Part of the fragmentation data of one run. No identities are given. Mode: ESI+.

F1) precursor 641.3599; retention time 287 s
++ [5-25%]: m/z 511.1971	512.1923	568.2574
+++ [above 25% of base peak]: m/z 624.3188

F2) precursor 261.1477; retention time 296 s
++ [5-25%]: m/z 54.9883	139.9950	140.0078	140.9614	141.0398	142.0889	160.0032	225.1883	242.9394
+++ [above 25% of base peak]: m/z 98.9753	99.9838	141.0026	159.0329	160.0350	201.1060

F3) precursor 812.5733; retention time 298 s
+ [below 5%]: m/z 623.5043	794.5015
++ [5-25%]: m/z 184.0740
+++ [above 25% of base peak]: m/z 794.5783	812.5854

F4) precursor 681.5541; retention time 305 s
+ [below 5%]: m/z 468.4780	474.4688	492.4690	621.3061
++ [5-25%]: m/z 498.4843
+++ [above 25% of base peak]: m/z 622.4773	681.5503

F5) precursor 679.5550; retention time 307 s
+ [below 5%]: m/z 125.0174	127.0066	184.1013	186.0988	187.0809	661.5209
++ [5-25%]: m/z 184.0693	185.0800	186.0759	619.2728
+++ [above 25% of base peak]: m/z 679.5551

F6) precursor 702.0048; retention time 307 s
+ [below 5%]: m/z 638.4559
++ [5-25%]: m/z 185.0773	492.4846	672.4659	699.7605
+++ [above 25% of base peak]: m/z 184.0734	702.0040

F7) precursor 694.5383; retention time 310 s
++ [5-25%]: m/z 407.2596	448.7829	474.4601	474.4788	579.5876	583.2196	631.2740	654.4084	654.4332	664.9626	665.0019	677.5040
+++ [above 25% of base peak]: m/z 492.4781	579.5344

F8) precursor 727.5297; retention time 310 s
+ [below 5%]: m/z 104.1090	185.0683	697.5474
++ [5-25%]: m/z 184.0733	544.4717	668.4506	668.4796	697.5245
+++ [above 25% of base peak]: m/z 727.5398

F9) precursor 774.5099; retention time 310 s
+ [below 5%]: m/z 124.9991	162.9530	540.4810	575.4958	591.4426	591.4901	625.3965	633.5114	633.5264	655.4194	715.4345	724.5435	765.5066
++ [5-25%]: m/z 184.0723
+++ [above 25% of base peak]: m/z 756.5664	774.5103

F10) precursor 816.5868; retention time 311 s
+ [below 5%]: m/z 496.3436	633.4746	633.5244	633.5688	756.4675	756.4979	757.4851	758.5751	776.4465	776.4856	784.5816	785.5127	798.6211
++ [5-25%]: m/z 184.0741	798.5502	798.5893
+++ [above 25% of base peak]: m/z 756.5570	816.5795

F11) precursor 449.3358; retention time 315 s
+ [below 5%]: m/z 271.1214	307.1422	350.3439	419.7375
++ [5-25%]: m/z 366.2144	419.2362
+++ [above 25% of base peak]: m/z 59.0631	449.3416

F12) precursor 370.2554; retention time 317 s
+ [below 5%]: m/z 86.0982	121.0978	127.0878	262.2585	348.2172	353.3235
++ [5-25%]: m/z 118.9203	222.0208	262.2491	353.3459	361.2519
+++ [above 25% of base peak]: m/z 162.9498	370.2600

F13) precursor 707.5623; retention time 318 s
+ [below 5%]: m/z 494.4942	500.4930	518.5187
++ [5-25%]: m/z 524.5038	648.4943
+++ [above 25% of base peak]: m/z 707.5677

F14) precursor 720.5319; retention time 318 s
+ [below 5%]: m/z 162.9423	184.0743	262.2493	280.2515	280.2645	461.7840	519.4990	579.5396	636.3810	636.4196	650.4105	650.4321	654.4437	680.4362	691.0090	691.4905	718.2506
++ [5-25%]: m/z 500.4827	518.4927	690.9882
+++ [above 25% of base peak]: m/z 720.5305

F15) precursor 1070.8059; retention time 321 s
+ [below 5%]: m/z 664.4572	720.5172	723.5209	724.5369	822.6191	863.5140
++ [5-25%]: m/z 723.5557
+++ [above 25% of base peak]: m/z 1070.8123

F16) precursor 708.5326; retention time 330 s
+ [below 5%]: m/z 184.0745	280.2639	346.0078	426.2555	455.8080	638.4023	649.4940	649.5098	668.4417	679.4891	691.4879
++ [5-25%]: m/z 488.4955	506.4939	679.0010
+++ [above 25% of base peak]: m/z 708.5362

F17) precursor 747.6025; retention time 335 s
+ [below 5%]: m/z 437.3175	644.4520	729.5738	729.6080	741.5468	742.5672
++ [5-25%]: m/z 465.3512
+++ [above 25% of base peak]: m/z 184.0724	747.5983

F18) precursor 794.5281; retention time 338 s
+ [below 5%]: m/z 185.0707	611.4459	611.4655	635.5325	653.5392	699.2880	712.5582	735.4381	735.5010	736.5276	752.5042	791.9825
++ [5-25%]: m/z 184.0720	776.5559
+++ [above 25% of base peak]: m/z 794.5323

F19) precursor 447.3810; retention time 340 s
+ [below 5%]: m/z 85.1043	405.4048
++ [5-25%]: m/z 141.1664	167.0365	307.1943	429.3758
+++ [above 25% of base peak]: m/z 149.0227	405.3711	447.3762

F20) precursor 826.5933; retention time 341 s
++ [5-25%]: m/z 184.0730	643.4698	767.4599
+++ [above 25% of base peak]: m/z 808.5844	826.5837

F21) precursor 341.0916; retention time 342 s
+ [below 5%]: m/z 91.0565	265.0616
++ [5-25%]: m/z 152.0611	182.1009	229.0387
+++ [above 25% of base peak]: m/z 341.0938

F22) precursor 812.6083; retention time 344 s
++ [5-25%]: m/z 184.0738
+++ [above 25% of base peak]: m/z 794.6022	812.6122

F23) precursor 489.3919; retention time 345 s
+ [below 5%]: m/z 191.1125	191.1444	289.2190	303.2255	347.2922	359.3000	401.3741
++ [5-25%]: m/z 131.0874	149.0949	165.0904	177.0904	411.3685
+++ [above 25% of base peak]: m/z 429.3692	489.3985

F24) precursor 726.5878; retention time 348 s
++ [5-25%]: m/z 542.4886	666.4795
+++ [above 25% of base peak]: m/z 543.4929	667.4822

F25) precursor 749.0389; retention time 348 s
+ [below 5%]: m/z 417.2081	722.5330
++ [5-25%]: m/z 184.0720	502.3341	573.4985	682.4510
+++ [above 25% of base peak]: m/z 749.0400

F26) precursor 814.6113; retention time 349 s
+ [below 5%]: m/z 631.4749	755.4644
++ [5-25%]: m/z 184.0727
+++ [above 25% of base peak]: m/z 756.5522	796.6259	814.6200

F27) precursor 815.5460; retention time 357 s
+ [below 5%]: m/z 756.5366	756.5571
++ [5-25%]: m/z 185.0739	186.0754	325.2741	502.3191	629.5450	645.4679	729.5750	730.5197	750.5544	755.5292	756.4705	756.5701	756.5851	757.5876	784.5448	785.5374	797.5291	797.5699	798.5423	801.5365	802.5135	802.5378	804.5342	806.5793
+++ [above 25% of base peak]: m/z 184.0737	757.5565	797.6243

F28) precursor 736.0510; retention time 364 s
+ [below 5%]: m/z 184.0989	187.0793	264.2652	521.5139	522.5264	546.5225
++ [5-25%]: m/z 184.0740	185.0790	186.0799	528.5140	546.5508	552.5377	683.4430	706.5161
+++ [above 25% of base peak]: m/z 736.0555

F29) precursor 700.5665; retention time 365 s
+ [below 5%]: m/z 538.5182
++ [5-25%]: m/z 502.4973
+++ [above 25% of base peak]: m/z 264.2682	520.5069	682.5606	700.5726

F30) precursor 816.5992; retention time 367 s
+ [below 5%]: m/z 808.5829
++ [5-25%]: m/z 184.0725	733.5538	804.5560
+++ [above 25% of base peak]: m/z 758.5694	816.5878

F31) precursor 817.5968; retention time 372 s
++ [5-25%]: m/z 184.0728	758.5611
+++ [above 25% of base peak]: m/z 759.5701	817.6062

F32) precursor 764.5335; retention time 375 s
+++ [above 25% of base peak]: m/z 579.5346	623.5044	764.5306

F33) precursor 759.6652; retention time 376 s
+ [below 5%]: m/z 86.0974
++ [5-25%]: m/z 124.9995	184.8577	184.9615	497.3428	757.1501
+++ [above 25% of base peak]: m/z 184.0722	185.0744

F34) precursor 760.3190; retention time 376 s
++ [5-25%]: m/z 124.9995	186.0773	758.1512
+++ [above 25% of base peak]: m/z 184.0727	185.0756

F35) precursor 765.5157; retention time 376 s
++ [5-25%]: m/z 579.5285	623.5051
+++ [above 25% of base peak]: m/z 580.5378	624.5053

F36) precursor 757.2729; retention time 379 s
++ [5-25%]: m/z 185.0735
+++ [above 25% of base peak]: m/z 184.0729

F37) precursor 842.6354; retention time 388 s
++ [5-25%]: m/z 184.0736
+++ [above 25% of base peak]: m/z 784.5830	842.6359

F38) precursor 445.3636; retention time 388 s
+ [below 5%]: m/z 135.0763	139.0785	151.0771	161.0925	165.0864	175.1129	177.0911	179.1027	189.1285	191.1072	191.1427	193.1230	207.1404	221.1522	235.1694	249.1794	263.2008	277.2145	291.2379	305.2137	305.2439	319.2192	319.2680	341.0241	361.3011	373.3106	385.2862	409.3436	428.3085
++ [5-25%]: m/z 137.0595	385.3464	399.3626	403.3571	427.3583
+++ [above 25% of base peak]: m/z 417.3723	445.3658

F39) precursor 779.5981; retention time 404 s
+ [below 5%]: m/z 86.0921	607.2036	640.2402	666.2736	720.5853	765.4808
++ [5-25%]: m/z 577.5099	577.5384	610.5302	638.5342	666.3019	739.4584	777.5419
+++ [above 25% of base peak]: m/z 478.3281	504.3433	596.5342	651.4367	720.5290

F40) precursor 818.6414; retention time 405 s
+++ [above 25% of base peak]: m/z 184.0728	760.5828

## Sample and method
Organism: Homo sapiens
Sample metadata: material: plasma
Title: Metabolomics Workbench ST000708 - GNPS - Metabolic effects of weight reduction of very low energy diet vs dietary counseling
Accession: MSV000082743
